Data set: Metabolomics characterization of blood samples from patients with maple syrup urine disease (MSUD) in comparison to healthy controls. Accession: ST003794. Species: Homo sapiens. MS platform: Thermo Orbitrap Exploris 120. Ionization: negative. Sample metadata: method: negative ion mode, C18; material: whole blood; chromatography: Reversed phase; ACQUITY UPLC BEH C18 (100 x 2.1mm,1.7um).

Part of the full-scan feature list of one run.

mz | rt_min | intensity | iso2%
119.034 | 6.53 | 2.9e5 | -
359.075 | 6.53 | 2.9e5 | -
842.547 | 6.54 | 1.6e6 | -
852.575 | 6.54 | 8.0e5 | -
778.516 | 6.54 | 8.0e5 | 58
844.548 | 6.54 | 7.1e5 | -
752.499 | 6.54 | 7.1e5 | 48
400.692 | 6.54 | 4.3e5 | -
805.530 | 6.54 | 3.8e5 | -
313.275 | 6.54 | 3.4e5 | -
153.833 | 6.54 | 3.1e5 | -
185.865 | 6.54 | 2.8e5 | -
826.560 | 6.55 | 6.9e5 | -
869.565 | 6.55 | 4.8e5 | -
224.826 | 6.55 | 4.7e5 | -
228.813 | 6.55 | 4.6e5 | -
173.842 | 6.55 | 4.6e5 | -
762.528 | 6.55 | 4.1e5 | -
427.711 | 6.55 | 3.9e5 | -
476.621 | 6.55 | 3.4e5 | -
134.902 | 6.55 | 3.2e5 | -
119.907 | 6.55 | 3.2e5 | -
512.687 | 6.55 | 3.1e5 | -
458.651 | 6.55 | 2.9e5 | -
104.953 | 6.56 | 3.7e6 | -
270.798 | 6.56 | 1.3e6 | -
816.531 | 6.56 | 1.2e6 | 40
353.306 | 6.56 | 9.0e5 | -
327.290 | 6.56 | 7.5e5 | -
300.749 | 6.56 | 6.9e5 | -
80.988 | 6.56 | 5.7e5 | -
360.705 | 6.56 | 4.2e5 | -
269.809 | 6.56 | 3.7e5 | -
355.775 | 6.56 | 3.5e5 | -
324.762 | 6.56 | 3.4e5 | -
454.730 | 6.56 | 3.3e5 | -
134.900 | 6.56 | 3.1e5 | -
380.797 | 6.56 | 3.1e5 | -
445.682 | 6.56 | 2.9e5 | -
129.975 | 6.57 | 2.9e6 | -
266.804 | 6.57 | 1.3e6 | -
286.772 | 6.57 | 1.2e6 | -
282.778 | 6.57 | 9.5e5 | -
226.816 | 6.57 | 8.0e5 | -
297.817 | 6.57 | 7.9e5 | -
385.726 | 6.57 | 4.0e5 | -
148.949 | 6.57 | 3.9e5 | -
394.774 | 6.57 | 3.6e5 | -
413.734 | 6.57 | 3.4e5 | -
280.854 | 6.57 | 3.3e5 | -
340.810 | 6.57 | 3.1e5 | -
874.490 | 6.57 | 3.1e5 | -
284.775 | 6.57 | 1.7e6 | -
293.823 | 6.57 | 1.2e6 | -
843.550 | 6.57 | 9.4e5 | -
313.791 | 6.57 | 8.5e5 | -
197.797 | 6.57 | 7.3e5 | -
342.733 | 6.57 | 6.5e5 | -
344.730 | 6.57 | 5.6e5 | -
146.958 | 6.57 | 5.4e5 | -
302.746 | 6.57 | 4.6e5 | -
210.949 | 6.57 | 4.2e5 | -
367.755 | 6.57 | 3.8e5 | -
487.666 | 6.57 | 3.5e5 | -
411.737 | 6.57 | 3.3e5 | -
187.934 | 6.57 | 3.0e5 | -
352.789 | 6.57 | 2.9e5 | -
295.820 | 6.58 | 1.6e6 | -
309.797 | 6.58 | 1.1e6 | -
558.332 | 6.58 | 7.8e5 | -
320.841 | 6.58 | 7.3e5 | -
508.340 | 6.58 | 7.0e5 | -
336.815 | 6.58 | 6.5e5 | -
253.835 | 6.58 | 6.5e5 | -
239.760 | 6.58 | 6.3e5 | -
338.812 | 6.58 | 6.2e5 | -
351.781 | 6.58 | 4.1e5 | -
396.771 | 6.58 | 4.0e5 | -
173.925 | 6.58 | 3.8e5 | -
298.752 | 6.58 | 3.8e5 | -
429.707 | 6.58 | 3.5e5 | -
386.715 | 6.58 | 3.4e5 | -
456.727 | 6.58 | 3.1e5 | -
294.804 | 6.58 | 3.1e5 | -
129.975 | 6.59 | 3.3e6 | -
568.361 | 6.59 | 5.0e5 | -
170.870 | 6.59 | 4.3e5 | -
760.513 | 6.59 | 3.5e5 | -
85.003 | 6.59 | 3.3e5 | -
146.933 | 6.60 | 1.0e6 | -
278.857 | 6.60 | 4.7e5 | -
585.351 | 6.60 | 2.9e5 | -
122.024 | 6.60 | 2.8e5 | -
795.494 | 6.61 | 3.5e5 | -
473.282 | 6.61 | 2.0e6 | -
806.530 | 6.61 | 3.5e5 | -
802.560 | 6.62 | 3.1e6 | 15
742.538 | 6.62 | 1.5e6 | 27
687.544 | 6.62 | 1.5e6 | -
764.555 | 6.62 | 1.1e6 | -
